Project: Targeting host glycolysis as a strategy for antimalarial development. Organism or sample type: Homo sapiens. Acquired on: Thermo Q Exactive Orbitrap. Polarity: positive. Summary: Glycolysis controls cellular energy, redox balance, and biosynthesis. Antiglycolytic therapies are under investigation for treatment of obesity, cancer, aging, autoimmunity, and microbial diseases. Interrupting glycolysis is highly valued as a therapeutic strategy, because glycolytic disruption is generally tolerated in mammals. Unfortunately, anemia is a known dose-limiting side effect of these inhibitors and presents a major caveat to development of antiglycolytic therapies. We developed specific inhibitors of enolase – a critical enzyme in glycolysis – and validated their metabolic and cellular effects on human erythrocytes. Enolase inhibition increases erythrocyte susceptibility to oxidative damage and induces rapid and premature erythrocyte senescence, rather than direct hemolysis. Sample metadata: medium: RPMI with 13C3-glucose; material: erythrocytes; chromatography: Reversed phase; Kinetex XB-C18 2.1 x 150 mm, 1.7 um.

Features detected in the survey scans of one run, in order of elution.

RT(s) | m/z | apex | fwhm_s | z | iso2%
59 | 136.001 | 1.1e5 | 3 | - | -
59 | 159.017 | 1.1e5 | 3 | - | -
60 | 149.030 | 3.1e5 | 4 | - | -
60 | 159.014 | 2.8e5 | 5 | - | -
60 | 91.046 | 2.7e5 | 4 | - | -
60 | 172.046 | 2.6e5 | 4 | - | -
60 | 161.030 | 2.6e5 | 5 | - | -
60 | 89.546 | 2.1e5 | 5 | - | -
60 | 177.025 | 2.1e5 | 5 | - | -
60 | 175.045 | 1.9e5 | 3 | - | -
60 | 101.532 | 1.8e5 | 4 | - | -
60 | 209.934 | 1.6e5 | 3 | - | -
60 | 108.558 | 1.5e5 | 4 | - | -
60 | 200.041 | 1.4e5 | 9 | - | -
60 | 156.975 | 1.4e5 | 3 | - | -
60 | 145.010 | 1.3e5 | 3 | - | -
60 | 155.030 | 1.2e5 | 3 | - | -
60 | 190.020 | 1.2e5 | 3 | - | -
60 | 186.634 | 1.2e5 | 3 | - | -
60 | 184.961 | 1.2e5 | 33 | - | -
60 | 168.026 | 1.2e5 | 3 | - | -
60 | 204.929 | 1.1e5 | 3 | - | -
60 | 103.051 | 1.1e5 | 5 | - | -
60 | 89.108 | 1.0e5 | 6 | - | -
60 | 119.988 | 9.4e4 | 3 | - | -
61 | 239.967 | 3.1e5 | 4 | - | -
61 | 160.046 | 3.0e5 | 5 | - | -
61 | 98.551 | 3.0e5 | 5 | - | -
61 | 249.926 | 2.9e5 | 5 | - | -
61 | 170.066 | 2.7e5 | 5 | - | -
61 | 165.051 | 2.6e5 | 4 | - | -
61 | 114.988 | 2.4e5 | 5 | - | -
61 | 182.963 | 2.3e5 | 3 | - | -
61 | 186.061 | 2.2e5 | 5 | - | -
61 | 293.971 | 2.2e5 | 3 | - | -
61 | 214.005 | 2.0e5 | 3 | - | -
61 | 234.961 | 1.9e5 | 3 | - | -
61 | 268.948 | 1.9e5 | 3 | - | -
61 | 124.025 | 1.9e5 | 3 | - | -
61 | 257.977 | 1.9e5 | 3 | - | -
61 | 190.989 | 1.8e5 | 3 | - | -
61 | 92.026 | 1.8e5 | 4 | - | -
61 | 183.062 | 1.7e5 | 5 | - | -
61 | 115.012 | 1.7e5 | 4 | - | -
61 | 172.181 | 1.6e5 | 7 | - | -
61 | 171.044 | 1.6e5 | 5 | - | -
61 | 287.959 | 1.5e5 | 3 | - | -
61 | 231.971 | 1.5e5 | 3 | - | -
61 | 288.956 | 1.5e5 | 3 | - | -
61 | 170.030 | 1.5e5 | 4 | - | -
61 | 96.535 | 1.3e5 | 3 | - | -
61 | 132.051 | 1.3e5 | 3 | - | -
61 | 234.181 | 1.3e5 | 3 | - | -
61 | 160.028 | 1.3e5 | 3 | - | -
61 | 92.542 | 1.2e5 | 7 | - | -
61 | 66.020 | 1.1e5 | 3 | - | -
61 | 98.097 | 1.1e5 | 3 | - | -
61 | 65.012 | 1.1e5 | 3 | - | -
61 | 74.034 | 2.7e5 | 5 | - | -
61 | 102.116 | 2.6e5 | 7 | - | -
61 | 157.170 | 2.5e5 | 7 | - | -
61 | 309.975 | 2.2e5 | 3 | - | -
61 | 95.546 | 2.0e5 | 5 | - | -
61 | 245.234 | 1.2e5 | 5 | - | -
62 | 234.145 | 1.3e5 | 3 | - | -
63 | 123.595 | 2.8e5 | 6 | - | -
63 | 204.220 | 1.8e5 | 3 | - | -
63 | 350.885 | 1.8e5 | 4 | - | -
63 | 159.149 | 1.5e5 | 3 | - | -
63 | 284.934 | 1.5e5 | 3 | - | -
63 | 250.950 | 1.4e5 | 3 | - | -
63 | 112.896 | 1.3e5 | 3 | - | -
63 | 161.129 | 9.0e4 | 3 | - | -
63 | 402.899 | 2.5e5 | 3 | - | -
63 | 171.099 | 2.2e5 | 10 | - | -
63 | 470.886 | 1.9e5 | 3 | - | -
63 | 486.860 | 1.7e5 | 3 | - | -
63 | 291.976 | 1.5e5 | 3 | - | -
63 | 223.054 | 1.5e5 | 3 | - | -
63 | 418.873 | 1.4e5 | 3 | - | -
63 | 502.835 | 1.4e5 | 3 | - | -
63 | 336.909 | 1.2e5 | 3 | - | -
64 | 576.842 | 2.9e5 | 4 | - | -
64 | 340.932 | 1.7e5 | 3 | - | -
64 | 213.146 | 1.4e5 | 9 | - | -
64 | 560.868 | 1.3e5 | 3 | - | -
64 | 408.919 | 1.2e5 | 3 | - | -
65 | 660.803 | 2.7e5 | 5 | - | -
65 | 828.726 | 2.2e5 | 3 | - | -
65 | 492.881 | 2.1e5 | 4 | - | -
65 | 526.826 | 1.7e5 | 3 | - | -
65 | 644.829 | 1.6e5 | 4 | - | -
65 | 812.752 | 1.6e5 | 3 | - | -
65 | 678.775 | 1.4e5 | 3 | - | -
65 | 594.814 | 1.4e5 | 3 | - | -
65 | 692.751 | 3.0e5 | 4 | - | -
65 | 177.061 | 3.0e5 | 6 | - | -
65 | 624.764 | 2.8e5 | 4 | - | -
65 | 404.828 | 2.7e5 | 5 | - | -
65 | 744.765 | 2.5e5 | 4 | - | -
65 | 760.739 | 2.5e5 | 4 | - | -
65 | 556.777 | 2.4e5 | 4 | - | -
65 | 237.146 | 2.2e5 | 9 | - | -
65 | 708.726 | 2.2e5 | 3 | - | -
65 | 728.791 | 2.0e5 | 3 | - | -
65 | 542.801 | 2.0e5 | 3 | - | -
65 | 138.032 | 1.9e5 | 7 | - | -
65 | 488.790 | 1.9e5 | 4 | - | -
65 | 776.713 | 1.8e5 | 3 | - | -
65 | 610.788 | 1.7e5 | 3 | - | -
65 | 229.120 | 1.6e5 | 6 | - | -
65 | 191.077 | 1.6e5 | 5 | - | -
65 | 694.749 | 1.5e5 | 3 | - | -
65 | 103.000 | 1.5e5 | 8 | - | -
65 | 640.739 | 1.4e5 | 3 | - | -
65 | 626.762 | 1.4e5 | 3 | - | -
65 | 844.700 | 1.3e5 | 3 | - | -
65 | 129.052 | 1.3e5 | 8 | - | -
65 | 762.736 | 1.1e5 | 3 | - | -
65 | 201.016 | 1.1e5 | 4 | - | -
65 | 558.775 | 1.1e5 | 3 | - | -
65 | 185.115 | 1.1e5 | 6 | - | -
65 | 406.825 | 1.1e5 | 3 | - | -
65 | 358.903 | 1.1e5 | 3 | - | -
65 | 285.146 | 8.1e4 | 3 | - | -
66 | 153.100 | 2.3e5 | 7 | - | -
66 | 336.844 | 2.0e5 | 4 | - | -
66 | 207.078 | 1.8e5 | 7 | - | -
66 | 231.099 | 1.5e5 | 6 | - | -
66 | 298.187 | 1.5e5 | 4 | - | -
66 | 169.095 | 1.5e5 | 5 | - | -
66 | 329.010 | 1.4e5 | 4 | - | -
66 | 187.073 | 1.4e5 | 8 | - | -
66 | 229.084 | 1.0e5 | 5 | - | -
66 | 362.926 | 1.0e5 | 3 | - | -
66 | 249.052 | 2.7e5 | 8 | - | -
66 | 171.053 | 1.8e5 | 6 | - | -
66 | 514.875 | 1.7e5 | 5 | - | -
66 | 666.824 | 1.6e5 | 5 | - | -
66 | 818.772 | 1.3e5 | 5 | - | -
66 | 188.052 | 1.2e5 | 5 | - | -
66 | 106.027 | 1.2e5 | 5 | - | -
66 | 684.796 | 1.2e5 | 4 | - | -
66 | 580.894 | 1.1e5 | 3 | - | -
66 | 836.746 | 8.4e4 | 3 | - | -
67 | 834.746 | 3.0e5 | 5 | - | -
67 | 750.785 | 2.5e5 | 5 | - | -
67 | 344.984 | 2.5e5 | 5 | - | -
67 | 616.809 | 2.3e5 | 4 | - | -
67 | 898.642 | 2.2e5 | 3 | - | -
67 | 852.719 | 2.2e5 | 4 | - | -
67 | 360.958 | 2.0e5 | 3 | - | -
67 | 768.758 | 1.8e5 | 4 | - | -
67 | 666.729 | 1.8e5 | 3 | - | -
67 | 255.063 | 1.8e5 | 7 | - | -
67 | 351.099 | 1.6e5 | 6 | - | -
67 | 176.936 | 1.5e5 | 4 | - | -
67 | 429.240 | 1.5e5 | 6 | - | -
67 | 276.996 | 1.4e5 | 3 | - | -
67 | 150.977 | 1.4e5 | 5 | - | -
67 | 764.711 | 1.4e5 | 3 | - | -
67 | 71.861 | 1.2e5 | 3 | - | -
67 | 496.933 | 1.1e5 | 3 | - | -
67 | 205.155 | 1.1e5 | 3 | - | -
67 | 532.848 | 1.0e5 | 3 | - | -
67 | 374.973 | 1.0e5 | 3 | - | -
67 | 201.089 | 9.9e4 | 4 | - | -
67 | 152.047 | 9.2e4 | 3 | - | -
68 | 514.780 | 3.0e5 | 4 | - | -
68 | 696.678 | 2.9e5 | 3 | - | -
68 | 231.989 | 2.8e5 | 5 | - | -
68 | 530.754 | 2.6e5 | 3 | - | -
68 | 284.137 | 2.5e5 | 4 | - | -
68 | 848.626 | 2.5e5 | 3 | - | -
68 | 108.949 | 2.1e5 | 6 | - | -
68 | 598.741 | 2.0e5 | 3 | - | -
68 | 446.792 | 1.9e5 | 4 | - | -
68 | 430.818 | 1.9e5 | 3 | - | -
68 | 498.805 | 1.9e5 | 3 | - | -
68 | 778.641 | 1.8e5 | 3 | - | -
68 | 582.767 | 1.7e5 | 3 | - | -
68 | 387.006 | 1.7e5 | 4 | - | -
68 | 750.690 | 1.6e5 | 3 | - | -
68 | 739.706 | 1.4e5 | 3 | - | -
68 | 199.048 | 1.4e5 | 5 | - | -
68 | 682.702 | 1.4e5 | 3 | - | -
68 | 362.830 | 1.3e5 | 3 | - | -
68 | 395.206 | 2.8e5 | 3 | - | -
68 | 318.118 | 2.8e5 | 6 | - | -
68 | 325.177 | 1.9e5 | 7 | - | -
68 | 194.033 | 1.6e5 | 5 | - | -
68 | 183.053 | 1.4e5 | 4 | - | -
69 | 220.106 | 2.8e5 | 3 | - | -
70 | 158.093 | 1.8e5 | 8 | - | -
71 | 244.018 | 3.1e5 | 3 | - | -
71 | 80.021 | 2.9e5 | 3 | - | -
71 | 99.045 | 2.9e5 | 3 | - | -
71 | 472.081 | 2.8e5 | 3 | - | -
71 | 241.008 | 2.7e5 | 3 | - | -
73 | 411.587 | 2.2e5 | 4 | - | -
76 | 414.201 | 2.3e5 | 4 | - | -
76 | 242.061 | 2.2e5 | 4 | - | -
76 | 217.105 | 2.0e5 | 4 | - | -
78 | 248.088 | 1.7e5 | 6 | - | -
78 | 182.945 | 1.8e5 | 11 | - | -
79 | 127.979 | 2.4e5 | 7 | - | -
79 | 139.017 | 1.8e5 | 5 | - | -
80 | 169.018 | 2.5e5 | 5 | - | -
80 | 288.981 | 2.3e5 | 7 | - | -
80 | 158.513 | 2.2e5 | 7 | - | -
80 | 134.979 | 2.1e5 | 8 | - | -
81 | 267.978 | 1.9e5 | 4 | - | -
82 | 93.038 | 2.5e5 | 6 | - | -
82 | 182.977 | 2.4e5 | 7 | - | -
82 | 250.006 | 2.3e5 | 2 | - | -
82 | 208.981 | 2.1e5 | 11 | - | -
82 | 152.947 | 1.8e5 | 7 | - | -
82 | 148.956 | 1.7e5 | 8 | - | -
82 | 181.970 | 1.6e5 | 5 | - | -
82 | 69.046 | 1.5e5 | 5 | - | -
82 | 273.999 | 2.3e5 | 4 | - | -
82 | 210.955 | 2.0e5 | 9 | - | -
82 | 261.979 | 2.0e5 | 7 | - | -
82 | 232.961 | 1.6e5 | 5 | - | -
83 | 327.883 | 2.2e5 | 15 | - | -
83 | 308.973 | 1.0e5 | 4 | - | -
83 | 297.963 | 2.0e5 | 12 | - | -
83 | 317.115 | 1.7e5 | 5 | - | -
83 | 226.030 | 1.5e5 | 7 | - | -
84 | 152.492 | 1.8e5 | 8 | - | -
85 | 221.006 | 1.3e5 | 5 | - | -
86 | 259.958 | 1.8e5 | 11 | - | -
87 | 263.954 | 2.8e5 | 6 | - | -
87 | 212.955 | 2.0e5 | 16 | - | -
87 | 391.040 | 1.8e5 | 3 | - | -
87 | 313.026 | 1.7e5 | 3 | - | -
87 | 263.934 | 1.6e5 | 6 | - | -
87 | 176.969 | 1.5e5 | 4 | - | -
87 | 243.973 | 1.8e5 | 7 | - | -
89 | 323.945 | 1.6e5 | 9 | - | -
90 | 160.031 | 1.2e5 | 9 | - | -
90 | 257.978 | 2.7e5 | 4 | - | -
90 | 125.071 | 2.6e5 | 3 | - | -
90 | 353.929 | 1.6e5 | 8 | - | -
90 | 292.959 | 1.5e5 | 11 | - | -
93 | 195.123 | 3.0e5 | 9 | - | -
93 | 302.960 | 2.9e5 | 16 | - | -
93 | 221.948 | 2.6e5 | 7 | - | -
93 | 238.092 | 2.1e5 | 3 | - | -
93 | 182.942 | 1.1e5 | 10 | - | -
94 | 146.081 | 1.1e5 | 6 | - | -
95 | 219.973 | 2.9e5 | 4 | - | -
95 | 301.141 | 1.3e5 | 8 | - | -
95 | 172.977 | 2.9e5 | 8 | - | -
95 | 340.871 | 2.7e5 | 8 | - | -
95 | 107.999 | 2.5e5 | 5 | - | -
95 | 237.960 | 2.3e5 | 13 | - | -
95 | 156.966 | 1.2e5 | 8 | - | -
95 | 72.082 | 1.2e5 | 6 | - | -
95 | 177.949 | 9.2e4 | 11 | - | -
95 | 191.954 | 8.9e4 | 3 | - | -
95 | 275.915 | 8.7e4 | 3 | - | -
96 | 349.054 | 2.7e5 | 3 | - | -
97 | 120.081 | 2.1e5 | 6 | - | -
97 | 136.500 | 2.0e5 | 6 | - | -
97 | 196.953 | 7.7e4 | 5 | - | -
97 | 198.957 | 2.2e5 | 9 | - | -
97 | 157.084 | 1.8e5 | 4 | - | -
97 | 127.494 | 1.6e5 | 5 | - | -
98 | 221.973 | 3.1e5 | 24 | - | -
98 | 236.975 | 2.8e5 | 5 | - | -
98 | 114.111 | 2.3e5 | 8 | - | -
98 | 176.972 | 2.2e5 | 4 | - | -
98 | 241.991 | 1.0e5 | 3 | - | -
98 | 253.991 | 8.3e4 | 4 | - | -
100 | 278.081 | 2.6e5 | 7 | - | -
100 | 213.959 | 2.5e5 | 7 | - | -
100 | 200.952 | 6.5e4 | 13 | - | -
100 | 183.085 | 2.0e5 | 6 | - | -
100 | 122.060 | 2.0e5 | 12 | - | -
100 | 117.103 | 1.6e5 | 9 | - | -
101 | 210.116 | 2.6e5 | 11 | - | -
101 | 79.046 | 2.4e5 | 18 | - | -
101 | 173.092 | 2.0e5 | 6 | - | -
101 | 350.102 | 1.8e5 | 11 | - | -
102 | 424.052 | 3.0e5 | 5 | - | -
102 | 653.122 | 3.0e5 | 3 | - | -
102 | 340.081 | 2.7e5 | 5 | - | -
102 | 361.002 | 2.7e5 | 4 | - | -
102 | 546.190 | 1.8e5 | 4 | - | -
102 | 160.097 | 6.5e4 | 4 | - | -
102 | 245.059 | 2.9e5 | 4 | - | -
102 | 142.032 | 2.5e5 | 4 | - | -
102 | 165.938 | 2.5e5 | 7 | - | -
102 | 174.992 | 2.2e5 | 7 | - | -
102 | 207.967 | 1.9e5 | 6 | - | -
102 | 119.018 | 1.9e5 | 4 | - | -
102 | 364.011 | 1.3e5 | 6 | - | -
102 | 68.352 | 8.4e4 | 3 | - | -
102 | 637.157 | 8.4e4 | 4 | - | -
103 | 627.175 | 2.3e5 | 4 | - | -
103 | 255.989 | 2.3e5 | 3 | - | -
103 | 166.946 | 2.1e5 | 4 | - | -
103 | 205.987 | 1.9e5 | 4 | - | -
103 | 222.113 | 1.9e5 | 8 | - | -
103 | 324.412 | 1.8e5 | 5 | - | -
103 | 134.979 | 9.4e4 | 3 | - | -
103 | 211.962 | 2.7e5 | 5 | - | -
103 | 236.992 | 2.3e5 | 3 | - | -
103 | 275.008 | 2.1e5 | 3 | - | -
103 | 85.029 | 1.8e5 | 4 | - | -
103 | 229.012 | 1.2e5 | 5 | - | -
103 | 205.970 | 8.7e4 | 3 | - | -
103 | 140.071 | 8.0e4 | 4 | - | -
104 | 157.170 | 8.3e4 | 4 | - | -
105 | 333.064 | 2.8e5 | 6 | - | -
105 | 117.066 | 1.6e5 | 6 | - | -
105 | 98.061 | 1.5e5 | 4 | - | -
105 | 207.000 | 1.4e5 | 7 | - | -
105 | 285.014 | 1.4e5 | 6 | - | -
105 | 124.517 | 1.3e5 | 6 | - | -
105 | 251.993 | 6.0e4 | 4 | - | -
105 | 277.062 | 4.9e4 | 4 | - | -
105 | 230.983 | 2.4e5 | 8 | - | -
105 | 187.985 | 1.5e5 | 6 | - | -
106 | 107.050 | 1.6e5 | 9 | - | -
107 | 90.948 | 2.0e5 | 64 | - | -
107 | 98.513 | 1.9e5 | 6 | - | -
107 | 133.065 | 5.8e4 | 6 | - | -
107 | 169.087 | 5.7e4 | 7 | - | -
107 | 197.154 | 5.5e4 | 4 | - | -
107 | 78.014 | 1.4e5 | 24 | - | -
107 | 132.115 | 7.8e4 | 4 | - | -
107 | 183.138 | 5.4e4 | 4 | - | -
108 | 269.968 | 7.2e4 | 10 | - | -
108 | 108.000 | 6.7e4 | 6 | - | -
108 | 377.263 | 6.5e4 | 6 | - | -
108 | 229.155 | 2.1e5 | 9 | - | -
108 | 470.144 | 2.0e5 | 5 | - | -
108 | 147.044 | 1.7e5 | 6 | - | -
108 | 121.029 | 1.6e5 | 3 | - | -
108 | 221.949 | 1.3e5 | 6 | - | -
108 | 225.939 | 6.9e4 | 6 | - | -
108 | 181.159 | 6.4e4 | 7 | - | -
108 | 185.985 | 5.1e4 | 8 | - | -
108 | 164.970 | 5.0e4 | 4 | - | -
109 | 237.960 | 2.0e5 | 20 | - | -
109 | 303.953 | 1.2e5 | 3 | - | -
109 | 118.943 | 8.5e4 | 4 | - | -
109 | 170.097 | 6.5e4 | 13 | - | -
109 | 177.091 | 5.3e4 | 6 | - | -
110 | 139.087 | 5.4e4 | 4 | - | -
110 | 119.082 | 5.3e4 | 3 | - | -
110 | 165.983 | 4.9e4 | 3 | - | -
110 | 118.006 | 2.6e5 | 19 | - | -
110 | 85.049 | 1.3e5 | 9 | - | -
110 | 227.201 | 9.3e4 | 8 | - | -
112 | 157.170 | 1.6e5 | 3 | - | -
112 | 340.871 | 1.4e5 | 3 | - | -
112 | 196.953 | 7.8e4 | 16 | - | -
112 | 126.494 | 6.5e4 | 3 | - | -
112 | 81.029 | 1.7e5 | 3 | - | -
112 | 119.004 | 9.1e4 | 4 | - | -
112 | 219.175 | 5.1e4 | 11 | - | -
112 | 253.991 | 4.5e4 | 7 | - | -
113 | 157.515 | 2.6e5 | 4 | - | -
113 | 157.042 | 1.9e5 | 5 | - | -
114 | 124.076 | 5.5e4 | 9 | - | -
114 | 179.972 | 5.3e4 | 5 | - | -
114 | 248.148 | 1.2e5 | 28 | - | -
115 | 122.060 | 1.9e5 | 7 | - | -
115 | 195.993 | 5.8e4 | 4 | - | -
115 | 236.975 | 2.5e5 | 24 | - | -
115 | 232.980 | 1.1e5 | 12 | - | -
115 | 147.044 | 9.9e4 | 4 | - | -
115 | 299.962 | 4.2e4 | 9 | - | -
116 | 98.513 | 2.5e5 | 8 | - | -
116 | 114.957 | 6.0e4 | 6 | - | -
116 | 121.069 | 5.9e4 | 12 | - | -
117 | 201.976 | 6.3e4 | 4 | - | -
117 | 126.067 | 4.8e4 | 3 | - | -
117 | 217.159 | 4.8e4 | 4 | - | -
117 | 130.123 | 4.2e4 | 4 | - | -
118 | 240.109 | 7.5e4 | 8 | - | -
118 | 175.112 | 3.9e4 | 4 | - | -
119 | 79.000 | 1.9e5 | 12 | - | -
119 | 79.105 | 1.3e5 | 13 | - | -
119 | 98.072 | 1.2e5 | 4 | - | -
119 | 292.103 | 1.1e5 | 5 | - | -
119 | 117.070 | 5.1e4 | 13 | - | -
119 | 115.059 | 4.9e4 | 8 | - | -
119 | 185.129 | 3.8e4 | 8 | - | -
119 | 98.513 | 3.1e5 | 3 | - | -
119 | 99.532 | 1.2e5 | 3 | - | -
119 | 266.233 | 9.9e4 | 18 | - | -
119 | 116.002 | 5.1e4 | 8 | - | -
120 | 89.508 | 1.9e5 | 29 | - | -
120 | 110.020 | 1.5e5 | 6 | - | -
120 | 117.006 | 1.1e5 | 3 | - | -
120 | 72.938 | 9.5e4 | 11 | - | -
